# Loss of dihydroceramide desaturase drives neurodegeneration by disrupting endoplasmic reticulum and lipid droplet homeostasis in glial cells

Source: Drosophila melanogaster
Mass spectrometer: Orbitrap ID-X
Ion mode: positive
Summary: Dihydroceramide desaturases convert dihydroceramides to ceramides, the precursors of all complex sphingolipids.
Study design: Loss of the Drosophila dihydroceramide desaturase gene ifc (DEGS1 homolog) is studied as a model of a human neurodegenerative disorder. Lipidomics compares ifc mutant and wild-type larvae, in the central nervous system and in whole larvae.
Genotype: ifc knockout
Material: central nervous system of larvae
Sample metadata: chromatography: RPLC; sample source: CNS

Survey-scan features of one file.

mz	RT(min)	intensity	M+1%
1436.066	16.97	1.2e7	88
577.519	16.97	3.8e6	43
805.642	16.97	2.2e6	48
1458.048	16.97	1.7e6	95
763.595	16.97	1.6e6	48
742.526	16.97	5.5e5	-
758.569	16.98	4.5e5	-
719.571	16.98	4.1e5	-
741.523	16.99	2.4e6	-
774.600	17.00	7.3e5	51
802.490	17.00	4.1e5	-
1484.064	17.07	3.9e5	103
1462.082	17.08	1.7e6	89
744.592	17.08	4.1e5	-
766.535	17.11	4.7e6	-
603.535	17.11	2.2e6	-
828.505	17.11	4.2e5	44
726.543	17.11	4.0e5	48
744.553	17.11	1.1e8	47
1488.098	17.11	7.3e6	95
831.658	17.11	1.7e6	55
845.674	17.11	1.7e6	54
768.542	17.11	6.0e5	-
767.538	17.13	2.3e6	-
536.165	17.13	3.8e5	37
604.538	17.14	9.7e5	25
789.611	17.14	8.8e5	53
782.509	17.14	4.6e5	42
789.521	17.18	3.7e5	-
788.517	17.19	8.6e5	-
728.558	17.29	1.7e7	46
691.575	17.29	5.5e6	43
750.540	17.29	1.8e6	45
772.522	17.29	5.1e5	-
815.663	17.29	4.2e5	-
713.557	17.31	6.3e5	42
730.619	17.53	4.2e5	51
732.554	17.54	8.6e5	-
733.557	17.56	3.9e5	27
998.288	17.57	9.1e5	92
1025.299	17.57	7.2e5	81
540.535	17.63	3.2e6	39
624.640	17.63	1.1e6	46
562.517	17.63	6.4e5	38
582.593	17.64	6.6e5	39
638.656	17.65	9.3e5	45
537.535	17.66	1.2e6	39
537.395	17.76	4.5e5	31
560.471	17.76	9.4e5	34
788.616	17.80	5.0e6	51
726.540	17.82	2.6e6	42
748.522	17.82	8.6e5	-
1408.109	17.82	4.2e5	83
805.679	17.82	4.0e5	51
704.558	17.83	1.9e7	44
791.663	17.83	4.4e5	48
563.540	17.83	4.7e5	44
749.526	17.85	3.7e5	-
818.590	17.87	4.7e5	51
728.559	17.90	3.9e5	49
774.538	18.02	6.2e5	50
752.556	18.03	1.8e6	48
730.574	18.05	1.5e7	45
1476.135	18.07	5.6e5	100
791.627	18.09	4.0e5	46
746.569	18.10	2.8e7	47
847.689	18.10	6.0e5	51
833.674	18.10	5.9e5	51
1492.129	18.10	8.5e5	94
605.550	18.10	6.5e5	43
768.551	18.11	3.2e6	47
790.533	18.12	7.9e5	48
772.585	18.17	4.6e5	-
721.507	18.31	1.6e6	-
1398.988	18.31	5.1e5	-
680.480	18.33	1.1e7	45
1413.003	18.33	4.3e6	99
685.435	18.33	3.1e6	46
1427.019	18.33	2.5e6	103
707.491	18.33	2.1e6	-
1342.925	18.33	5.6e5	104
1399.991	18.33	4.8e5	47
750.558	18.34	4.0e7	53
764.573	18.34	4.0e7	53
708.511	18.34	2.4e7	48
663.454	18.34	1.5e7	45
736.543	18.34	3.8e6	46
1370.956	18.34	2.3e6	97
778.589	18.34	1.9e6	51
722.510	18.34	7.6e5	-
706.496	18.34	8.8e5	-
772.585	18.35	3.8e5	-
1072.306	18.36	7.9e5	95
1099.317	18.38	4.4e5	93
756.590	18.39	1.8e6	-
610.184	18.41	5.5e6	51
757.593	18.41	8.4e5	29
730.574	18.70	4.2e5	46
666.687	18.79	1.5e6	49
568.566	18.80	2.4e6	40
652.671	18.80	2.1e6	42
565.567	18.80	1.8e6	40
610.624	18.80	1.2e6	41
590.548	18.80	5.1e5	42
732.590	18.82	1.5e7	46
754.572	18.82	2.3e6	47
776.554	18.82	8.6e5	47
1173.336	19.05	5.9e5	92
1146.325	19.06	5.8e5	114
758.606	19.08	1.5e6	48
774.600	19.09	1.6e6	47
596.598	19.33	3.8e5	47
712.234	19.36	1.4e6	59
684.203	19.37	3.1e7	65
1247.355	19.65	4.7e5	116
1220.344	19.65	4.5e5	118
760.621	19.76	1.4e6	48
694.718	19.78	4.8e5	50
593.598	19.79	6.0e5	45
680.703	19.80	6.3e5	-
638.656	19.80	3.8e5	43
758.222	20.28	7.7e6	73
785.232	20.29	9.8e5	68
624.629	20.46	4.8e5	41
764.574	20.85	1.5e6	52
647.458	20.86	2.9e7	46
1362.942	20.97	1.1e6	81
809.484	20.98	7.1e5	54
832.240	21.04	8.5e5	73
1388.957	21.06	8.0e5	86
786.700	21.15	3.8e5	48
1414.973	21.15	4.1e5	-
906.259	21.63	4.0e5	81
812.655	21.83	1.3e6	61
840.686	21.83	9.2e5	62
980.278	22.16	4.4e5	94
766.692	22.47	7.3e5	55
794.722	22.47	5.6e5	55
820.738	22.51	8.4e5	56
792.707	22.52	1.2e6	57
846.754	22.56	8.5e5	61
818.723	22.57	1.2e6	58
1054.296	22.60	8.0e5	100
1081.307	22.61	6.0e5	91
844.739	22.63	4.7e5	64
880.717	22.75	4.2e5	66
1155.325	22.94	7.9e5	99
1128.315	22.95	1.2e6	109
794.723	22.97	7.9e5	55
822.753	22.97	5.8e5	55
820.739	22.99	1.8e6	58
848.769	22.99	1.4e6	58
825.694	22.99	4.0e5	55
890.817	23.00	4.2e5	65
874.785	23.03	1.4e6	62
916.832	23.03	3.8e5	69
846.754	23.04	1.7e6	59
872.770	23.09	5.3e5	60
900.801	23.09	4.2e5	67
1202.333	23.22	1.6e6	117
1243.360	23.22	3.8e5	116
1229.344	23.23	9.3e5	116
850.784	23.38	4.2e5	62
822.754	23.39	5.4e5	62
848.770	23.41	1.4e6	58
876.800	23.41	1.0e6	59
1276.352	23.44	1.3e6	126
874.786	23.44	9.6e5	60
902.817	23.44	7.1e5	66
1303.363	23.45	7.0e5	117
1350.371	23.64	1.1e6	127
1377.381	23.64	5.7e5	124
876.801	23.76	4.1e5	59
1425.390	23.82	8.1e5	115
1424.389	23.82	5.7e5	-
1451.400	23.82	3.8e5	135
1499.409	23.99	4.8e5	-
